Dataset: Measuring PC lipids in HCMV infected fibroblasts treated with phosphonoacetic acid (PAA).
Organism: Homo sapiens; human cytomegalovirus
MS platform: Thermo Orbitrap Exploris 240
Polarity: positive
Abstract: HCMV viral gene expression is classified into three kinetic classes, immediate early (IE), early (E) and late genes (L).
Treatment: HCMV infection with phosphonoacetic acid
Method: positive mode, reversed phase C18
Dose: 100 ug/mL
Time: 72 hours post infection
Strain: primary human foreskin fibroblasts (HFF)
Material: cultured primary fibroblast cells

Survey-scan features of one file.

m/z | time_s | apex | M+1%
748.5487 | 387 | 3.7e5 | -
845.5293 | 387 | 3.2e5 | -
986.6692 | 387 | 2.8e5 | -
1004.6814 | 387 | 2.2e5 | 69
1018.6982 | 387 | 2.0e5 | -
945.4865 | 387 | 1.5e5 | -
1047.7322 | 387 | 1.0e5 | -
690.5068 | 388 | 6.0e5 | 53
756.4789 | 388 | 2.9e5 | -
955.4871 | 388 | 2.6e5 | 56
421.3649 | 388 | 2.2e5 | -
739.5677 | 388 | 2.1e5 | -
635.4838 | 388 | 1.8e5 | -
618.4643 | 388 | 1.4e5 | -
550.5304 | 388 | 1.2e5 | -
443.2199 | 388 | 8.8e4 | -
834.6222 | 389 | 7.7e5 | 43
757.5372 | 389 | 6.9e5 | 51
862.6535 | 389 | 5.6e5 | 56
813.5012 | 389 | 4.9e5 | 40
848.6371 | 389 | 3.5e5 | 56
959.7508 | 389 | 2.4e5 | -
608.4649 | 389 | 2.3e5 | -
761.5887 | 389 | 1.9e5 | -
724.4890 | 389 | 1.9e5 | -
564.4256 | 389 | 1.7e5 | -
1048.6753 | 390 | 6.7e5 | 64
1026.6933 | 390 | 5.0e5 | -
836.4629 | 390 | 4.3e5 | 42
551.5030 | 390 | 2.5e5 | -
716.4625 | 390 | 2.4e5 | -
738.5639 | 390 | 2.2e5 | -
210.2046 | 390 | 2.0e5 | -
860.5195 | 390 | 1.4e5 | -
828.5592 | 391 | 3.2e5 | -
833.5150 | 391 | 3.0e5 | 62
866.5743 | 391 | 2.8e5 | -
890.5760 | 391 | 2.5e5 | 51
811.5318 | 391 | 2.2e5 | -
871.5307 | 391 | 2.0e5 | -
739.5157 | 391 | 1.8e5 | -
662.4754 | 392 | 5.1e5 | 36
634.4804 | 392 | 4.7e5 | -
963.7454 | 392 | 3.8e5 | -
929.5940 | 392 | 3.6e5 | -
921.6985 | 392 | 2.9e5 | -
842.5894 | 392 | 2.1e5 | 52
708.5540 | 392 | 2.0e5 | -
900.5810 | 393 | 3.2e5 | -
463.3780 | 393 | 2.7e5 | -
895.5304 | 393 | 1.2e5 | -
431.3518 | 394 | 2.4e5 | -
924.2701 | 394 | 2.1e5 | -
238.2529 | 394 | 1.3e5 | -
741.5519 | 395 | 3.2e5 | -
915.7242 | 395 | 2.7e5 | -
365.3051 | 395 | 2.1e5 | -
782.4950 | 395 | 2.1e5 | -
772.5851 | 395 | 1.9e5 | -
750.5049 | 395 | 1.8e5 | -
830.4948 | 395 | 1.4e5 | -
201.2042 | 395 | 9.8e4 | -
823.5460 | 395 | 7.9e5 | 44
711.5406 | 395 | 7.0e5 | 37
883.5302 | 395 | 6.6e5 | 51
601.5189 | 395 | 5.1e5 | 59
801.5630 | 395 | 4.1e5 | -
938.6689 | 395 | 3.7e5 | 52
506.4564 | 395 | 3.5e5 | -
875.5016 | 395 | 3.4e5 | 41
896.6218 | 395 | 2.4e5 | -
664.5872 | 395 | 2.2e5 | -
650.5719 | 395 | 2.2e5 | -
1017.4873 | 395 | 2.0e5 | -
830.5912 | 395 | 1.1e5 | -
563.4666 | 396 | 6.3e5 | 34
548.5035 | 396 | 2.7e5 | -
761.5161 | 396 | 2.6e5 | -
902.6844 | 396 | 2.3e5 | -
860.6401 | 396 | 2.0e5 | -
736.4907 | 396 | 2.0e5 | -
228.2321 | 396 | 1.7e5 | -
312.3260 | 396 | 1.4e5 | -
708.5333 | 396 | 1.3e5 | -
862.4789 | 397 | 7.9e5 | 52
808.5126 | 397 | 3.3e5 | -
906.5151 | 397 | 1.5e5 | -
736.5451 | 397 | 1.1e5 | -
738.5485 | 398 | 7.6e5 | -
765.5781 | 398 | 3.8e5 | -
698.5567 | 398 | 2.1e5 | -
834.2395 | 398 | 1.9e5 | -
447.3465 | 398 | 1.5e5 | -
419.3156 | 398 | 1.2e5 | -
742.4783 | 399 | 4.4e5 | -
712.4901 | 399 | 3.9e5 | 40
710.4734 | 399 | 3.7e5 | -
717.5704 | 399 | 2.6e5 | -
735.5730 | 399 | 2.3e5 | -
766.5369 | 399 | 1.6e5 | -
924.6509 | 399 | 1.3e5 | -
871.6983 | 400 | 4.0e5 | -
864.6400 | 400 | 4.0e5 | 63
610.1842 | 400 | 2.6e5 | 56
786.6002 | 400 | 2.5e5 | -
923.5021 | 400 | 2.0e5 | -
532.4356 | 400 | 1.7e5 | -
832.5082 | 400 | 1.4e5 | -
901.5185 | 401 | 7.4e5 | 39
964.6845 | 401 | 6.0e5 | 49
922.6371 | 401 | 4.6e5 | -
1043.5029 | 401 | 3.8e5 | -
950.6687 | 401 | 3.0e5 | -
652.6348 | 401 | 3.0e5 | -
685.2033 | 401 | 2.8e5 | -
581.5727 | 401 | 2.8e5 | -
936.6542 | 401 | 2.6e5 | -
226.2529 | 402 | 5.8e5 | -
734.5696 | 402 | 3.6e5 | -
559.5169 | 402 | 3.4e5 | -
793.4969 | 402 | 2.1e5 | -
809.5157 | 402 | 1.9e5 | -
710.6769 | 402 | 1.8e5 | -
771.5148 | 403 | 7.3e5 | 46
928.5909 | 403 | 7.0e5 | 86
762.5038 | 403 | 3.9e5 | -
651.5349 | 403 | 1.5e5 | -
925.5202 | 404 | 6.9e5 | 65
715.5744 | 404 | 5.2e5 | 38
888.4946 | 404 | 4.8e5 | 63
786.5271 | 404 | 4.2e5 | -
688.4297 | 404 | 3.9e5 | -
960.6538 | 404 | 3.9e5 | -
663.4538 | 404 | 3.4e5 | -
776.5203 | 404 | 2.6e5 | -
988.6844 | 405 | 7.0e5 | 67
946.6383 | 405 | 5.8e5 | -
661.5283 | 405 | 3.6e5 | -
587.3092 | 405 | 2.7e5 | -
784.5845 | 405 | 2.0e5 | -
721.5854 | 406 | 5.4e5 | -
750.5611 | 407 | 6.7e5 | -
237.1637 | 407 | 3.8e5 | -
794.5902 | 407 | 3.7e5 | -
774.5727 | 408 | 5.9e5 | -
739.5377 | 408 | 3.8e5 | -
714.5051 | 409 | 8.5e5 | 50
793.5440 | 409 | 8.2e5 | 63
664.5271 | 409 | 7.7e5 | -
877.5047 | 409 | 4.7e5 | -
787.5286 | 409 | 4.3e5 | -
855.5153 | 409 | 4.3e5 | 75
1421.1056 | 409 | 3.5e5 | -
997.5068 | 409 | 3.3e5 | -
768.4936 | 410 | 4.6e5 | -
1261.8124 | 410 | 4.2e5 | -
261.1485 | 411 | 2.8e5 | -
806.4914 | 412 | 5.0e5 | -
200.2009 | 413 | 4.7e5 | -
532.4696 | 414 | 3.3e5 | -
802.5353 | 415 | 6.8e5 | -
727.0383 | 415 | 3.9e5 | -
832.2410 | 415 | 3.1e5 | -
766.5960 | 416 | 6.9e5 | -
858.5250 | 416 | 6.0e5 | -
636.4960 | 416 | 5.1e5 | -
764.5746 | 417 | 6.1e5 | -
811.5301 | 417 | 5.4e5 | -
491.4568 | 417 | 4.0e5 | -
586.5044 | 417 | 3.7e5 | -
759.2233 | 417 | 3.7e5 | -
751.5729 | 418 | 6.5e5 | -
745.4976 | 418 | 4.2e5 | -
564.4252 | 418 | 2.4e5 | -
216.1957 | 418 | 2.2e5 | -
296.2154 | 419 | 6.7e5 | -
734.4707 | 419 | 6.5e5 | -
835.5277 | 419 | 2.5e5 | -
1195.8215 | 421 | 7.1e5 | -
708.5998 | 421 | 6.1e5 | -
933.5435 | 421 | 5.5e5 | -
637.6240 | 423 | 5.9e5 | -
691.5471 | 425 | 7.8e5 | -
758.2219 | 425 | 7.8e5 | -
1486.0827 | 425 | 7.4e5 | 142
655.5651 | 426 | 7.8e5 | -
839.5130 | 426 | 7.8e5 | -
235.1694 | 426 | 6.9e5 | -
822.5244 | 426 | 6.7e5 | -
714.5440 | 427 | 7.6e5 | -
913.5746 | 428 | 8.0e5 | -
1513.1008 | 429 | 7.0e5 | -
200.2009 | 431 | 7.2e5 | -
1548.1057 | 433 | 7.0e5 | -
296.2154 | 433 | 6.9e5 | -
860.5411 | 433 | 4.0e5 | -
1546.0849 | 434 | 7.3e5 | -
719.6051 | 434 | 5.7e5 | -
1570.0924 | 434 | 5.6e5 | -
414.2694 | 435 | 8.0e5 | -
